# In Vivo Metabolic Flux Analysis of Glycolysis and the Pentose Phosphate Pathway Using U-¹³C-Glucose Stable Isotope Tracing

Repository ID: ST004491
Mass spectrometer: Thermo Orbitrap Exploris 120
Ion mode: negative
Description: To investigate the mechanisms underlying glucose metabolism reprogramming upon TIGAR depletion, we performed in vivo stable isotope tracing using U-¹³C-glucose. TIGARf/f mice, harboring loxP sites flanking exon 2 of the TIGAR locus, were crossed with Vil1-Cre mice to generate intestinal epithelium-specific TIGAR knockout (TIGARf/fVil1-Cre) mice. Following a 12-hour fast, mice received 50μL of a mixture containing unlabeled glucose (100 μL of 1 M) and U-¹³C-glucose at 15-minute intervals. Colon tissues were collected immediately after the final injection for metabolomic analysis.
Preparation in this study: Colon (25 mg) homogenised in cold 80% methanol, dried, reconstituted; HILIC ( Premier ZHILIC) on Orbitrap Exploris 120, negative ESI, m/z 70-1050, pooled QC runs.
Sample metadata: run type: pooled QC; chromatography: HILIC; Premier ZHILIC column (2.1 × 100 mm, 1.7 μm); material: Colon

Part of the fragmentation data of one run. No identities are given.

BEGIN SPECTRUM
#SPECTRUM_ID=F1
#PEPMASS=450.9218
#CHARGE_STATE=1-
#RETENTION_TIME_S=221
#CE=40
"mz","I(rel)"
"59.014","100"
"156.991","54"
"202.079","12"
"203.087","12"
"201.071","3"
END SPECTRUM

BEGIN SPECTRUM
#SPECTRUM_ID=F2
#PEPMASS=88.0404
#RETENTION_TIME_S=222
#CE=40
"mz","I(rel)"
"88.040","100"
"61.386","3"
"71.779","3"
"60.920","3"
"53.034","3"
"76.301","3"
END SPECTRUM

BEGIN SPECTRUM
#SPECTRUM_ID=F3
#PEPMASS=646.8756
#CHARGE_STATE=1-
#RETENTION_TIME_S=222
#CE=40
"mz","I(rel)"
"59.014","100"
"156.991","84"
"202.079","13"
"254.968","10"
"203.088","10"
"352.946","5"
"201.072","4"
END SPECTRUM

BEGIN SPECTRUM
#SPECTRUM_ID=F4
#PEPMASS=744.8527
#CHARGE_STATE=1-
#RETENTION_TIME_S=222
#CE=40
"mz","I(rel)"
"59.014","100"
"156.991","93"
"352.945","15"
"254.968","13"
"202.079","9"
"203.087","8"
"201.072","3"
END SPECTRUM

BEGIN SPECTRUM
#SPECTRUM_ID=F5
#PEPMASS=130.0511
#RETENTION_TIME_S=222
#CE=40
"mz","I(rel)"
"95.004","100"
END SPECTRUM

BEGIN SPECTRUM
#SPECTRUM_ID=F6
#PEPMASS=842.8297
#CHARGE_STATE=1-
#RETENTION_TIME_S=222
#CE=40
"mz","I(rel)"
"59.014","100"
"156.991","94"
"352.945","29"
"254.968","16"
"202.079","8"
"203.087","7"
"450.923","4"
END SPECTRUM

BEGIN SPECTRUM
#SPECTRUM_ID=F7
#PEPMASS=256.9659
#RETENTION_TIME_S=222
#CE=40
"mz","I(rel)"
"59.014","100"
"202.079","15"
"203.087","13"
"156.991","5"
"158.989","5"
"201.072","5"
END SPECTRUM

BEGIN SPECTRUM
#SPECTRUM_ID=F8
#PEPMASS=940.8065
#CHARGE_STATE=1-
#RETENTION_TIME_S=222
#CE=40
"mz","I(rel)"
"59.014","100"
"156.991","89"
"352.945","34"
"254.968","13"
"202.079","12"
"203.087","10"
"450.923","10"
"201.071","4"
END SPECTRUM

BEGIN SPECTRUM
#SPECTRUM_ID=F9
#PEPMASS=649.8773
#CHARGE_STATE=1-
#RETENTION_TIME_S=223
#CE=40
"mz","I(rel)"
"59.014","100"
"156.991","51"
"202.079","30"
"203.087","27"
"158.989","24"
"201.072","12"
"256.968","4"
"354.944","4"
"254.968","4"
END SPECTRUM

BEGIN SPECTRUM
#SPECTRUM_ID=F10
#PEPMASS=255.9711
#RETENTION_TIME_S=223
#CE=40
"mz","I(rel)"
"59.014","100"
"60.017","48"
"202.079","43"
"203.087","41"
"201.072","17"
"157.994","10"
"156.991","6"
END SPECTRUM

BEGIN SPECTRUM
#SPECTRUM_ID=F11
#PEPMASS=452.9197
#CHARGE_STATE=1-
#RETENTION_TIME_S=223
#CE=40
"mz","I(rel)"
"59.014","100"
"202.079","51"
"203.087","46"
"156.991","34"
"60.017","27"
"157.995","21"
"201.071","20"
"158.989","9"
"159.993","6"
END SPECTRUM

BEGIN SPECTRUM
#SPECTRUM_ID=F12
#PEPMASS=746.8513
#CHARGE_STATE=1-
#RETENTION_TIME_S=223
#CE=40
"mz","I(rel)"
"59.014","100"
"156.991","60"
"202.079","40"
"203.087","36"
"157.994","22"
"201.071","16"
"60.017","10"
"158.989","10"
"254.969","6"
"352.946","5"
"353.949","5"
"354.946","4"
"255.972","4"
"355.949","4"
END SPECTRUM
